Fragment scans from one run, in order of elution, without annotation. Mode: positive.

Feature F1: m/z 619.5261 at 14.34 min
135.0039 -- 29
167.0218 -- 26
208.1607 -- 26
232.9184 -- 25
240.2003 -- 27
241.9462 -- 25
270.9170 -- 31
289.1723 -- 26
292.9230 -- 27
331.1810 -- 27
331.9574 -- 40
393.2064 -- 27
393.9811 -- 31
451.3098 -- 29
475.9860 -- 27
477.9973 -- 40
539.9999 -- 50
558.0078 -- 80
616.4457 -- 39
617.4875 -- 41
617.5428 -- 44
619.5229 -- 100

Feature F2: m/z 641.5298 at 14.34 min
129.9803 -- 9
135.0039 -- 12
150.1249 -- 19
311.3058 -- 11
313.1399 -- 10
322.1812 -- 10
336.1615 -- 9
343.2297 -- 10
354.0393 -- 9
357.2044 -- 10
359.2259 -- 9
508.0632 -- 11
567.4465 -- 12
598.4369 -- 10
599.4758 -- 15
600.4647 -- 11
603.3936 -- 10
638.5499 -- 11
638.6012 -- 14
639.5328 -- 18
639.5986 -- 10
641.5293 -- 100

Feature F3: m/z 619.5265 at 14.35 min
226.0689 -- 16
259.1664 -- 24
267.9510 -- 15
289.9460 -- 25
309.1802 -- 19
315.1932 -- 16
318.1821 -- 16
333.9501 -- 23
345.2388 -- 16
351.9650 -- 25
352.9447 -- 16
371.9571 -- 16
413.9742 -- 28
476.0053 -- 27
478.0020 -- 30
514.8374 -- 18
540.0107 -- 22
558.0266 -- 22
585.4367 -- 15
617.4460 -- 34
617.4847 -- 36
619.5261 -- 100

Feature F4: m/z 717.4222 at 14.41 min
135.0006 -- 7
137.0910 -- 7
151.1131 -- 9
151.1327 -- 7
152.1203 -- 11
158.9631 -- 12
184.0692 -- 9
193.1578 -- 19
216.9201 -- 15
226.9520 -- 21
228.1565 -- 7
360.3551 -- 8
441.2121 -- 34
442.2253 -- 10
443.9334 -- 11
482.2415 -- 7
488.5000 -- 7
497.2798 -- 100
498.2814 -- 32
514.8828 -- 7
591.4040 -- 7
717.4222 -- 82

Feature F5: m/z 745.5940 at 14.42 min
109.1002 -- 10
128.0635 -- 13
135.0041 -- 22
150.1300 -- 20
181.0874 -- 11
195.0990 -- 19
247.0157 -- 10
299.0086 -- 10
315.0097 -- 9
364.1840 -- 10
467.3992 -- 9
468.3764 -- 10
489.3563 -- 30
577.9156 -- 10
619.5294 -- 12
649.3810 -- 10
706.6099 -- 10
709.3777 -- 100
710.4983 -- 10
742.6785 -- 10
743.4814 -- 10
745.5958 -- 55

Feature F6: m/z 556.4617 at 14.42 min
90.9842 -- 16
129.9851 -- 16
135.0068 -- 23
158.9668 -- 24
160.9919 -- 16
163.0718 -- 21
216.9254 -- 73
218.9132 -- 24
226.9472 -- 48
259.1088 -- 16
264.2696 -- 17
268.9425 -- 17
281.1941 -- 16
289.1355 -- 21
336.9360 -- 16
354.8981 -- 16
362.9156 -- 19
519.0958 -- 16
535.6030 -- 17
553.4353 -- 19
553.8525 -- 18
556.4596 -- 100

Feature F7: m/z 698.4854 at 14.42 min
105.0699 -- 14
146.9947 -- 16
150.1239 -- 14
164.0056 -- 23
165.0142 -- 16
226.9502 -- 51
251.2343 -- 12
254.9387 -- 12
276.2005 -- 12
311.2927 -- 13
354.8754 -- 13
363.1752 -- 13
390.2960 -- 13
420.8883 -- 12
430.9055 -- 18
528.8812 -- 12
570.9943 -- 14
630.4919 -- 13
696.4912 -- 59
696.5878 -- 12
696.6517 -- 13
698.4877 -- 100

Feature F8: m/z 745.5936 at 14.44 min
120.9622 -- 10
124.1192 -- 12
150.1273 -- 25
151.1352 -- 11
167.9802 -- 16
200.9504 -- 41
226.9489 -- 15
270.9790 -- 26
272.0028 -- 13
339.2781 -- 10
407.9604 -- 10
474.9412 -- 13
477.2042 -- 10
489.3588 -- 17
606.5502 -- 10
608.8854 -- 15
619.5145 -- 11
626.5603 -- 10
693.3555 -- 16
709.3796 -- 36
743.5650 -- 26
745.5933 -- 100

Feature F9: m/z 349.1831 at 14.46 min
150.1288 -- 5
164.1538 -- 8
201.1263 -- 9
216.9260 -- 15
219.0976 -- 8
232.0570 -- 5
233.1133 -- 9
243.1431 -- 10
346.2605 -- 5
347.1621 -- 8
349.1842 -- 100

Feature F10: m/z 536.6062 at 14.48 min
107.9682 -- 12
121.1068 -- 16
150.1215 -- 10
158.9622 -- 21
195.0788 -- 10
265.9645 -- 23
269.3148 -- 10
270.3184 -- 11
282.2799 -- 14
284.2998 -- 12
284.3367 -- 12
289.1288 -- 12
333.9724 -- 13
334.1509 -- 11
336.9215 -- 12
343.0018 -- 10
449.1991 -- 10
518.5073 -- 10
533.3395 -- 11
534.5496 -- 14
534.8344 -- 17
536.6099 -- 100

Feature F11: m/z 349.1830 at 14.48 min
150.1252 -- 18
164.1425 -- 8
277.1836 -- 3
306.1955 -- 7
325.1247 -- 4
346.7677 -- 5
347.2534 -- 3
349.1835 -- 100

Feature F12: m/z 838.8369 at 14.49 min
150.1262 -- 23
158.9605 -- 20
200.9512 -- 15
226.9497 -- 100
294.9455 -- 12
319.2270 -- 12
430.9194 -- 36
525.3581 -- 14
566.8940 -- 36
574.5282 -- 12
634.8738 -- 16
635.2480 -- 13
652.5974 -- 22
653.5903 -- 19
662.6440 -- 12
702.8744 -- 18
706.4534 -- 15
789.9031 -- 12
835.6682 -- 35
836.5363 -- 13
836.6678 -- 36
836.7280 -- 13

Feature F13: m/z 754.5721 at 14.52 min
150.1243 -- 15
151.1271 -- 15
158.9665 -- 15
184.0742 -- 16
185.1268 -- 18
200.9427 -- 13
205.1996 -- 15
216.9199 -- 21
242.9163 -- 14
265.9609 -- 16
462.8577 -- 16
488.8780 -- 14
549.2529 -- 15
591.5695 -- 17
620.5392 -- 18
676.9678 -- 14
696.3781 -- 16
710.3821 -- 35
711.3808 -- 96
712.3748 -- 53
713.3901 -- 18
754.5748 -- 100

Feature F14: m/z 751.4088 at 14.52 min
119.0870 -- 10
135.0040 -- 10
150.1258 -- 16
151.1301 -- 9
159.9682 -- 9
164.0058 -- 8
184.0696 -- 10
226.9492 -- 19
270.9795 -- 8
477.9258 -- 8
573.8365 -- 10
615.4880 -- 8
618.1888 -- 9
624.3648 -- 8
693.3419 -- 11
709.3800 -- 100
710.3863 -- 23
711.3782 -- 78
712.3837 -- 29
713.3599 -- 8
748.5840 -- 10
749.5172 -- 8

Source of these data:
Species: Veillonella oral taxon 158
MS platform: maXis
Preparation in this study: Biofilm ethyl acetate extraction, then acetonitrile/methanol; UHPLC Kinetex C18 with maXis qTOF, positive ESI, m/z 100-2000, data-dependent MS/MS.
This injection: material: biofilm extract
Study: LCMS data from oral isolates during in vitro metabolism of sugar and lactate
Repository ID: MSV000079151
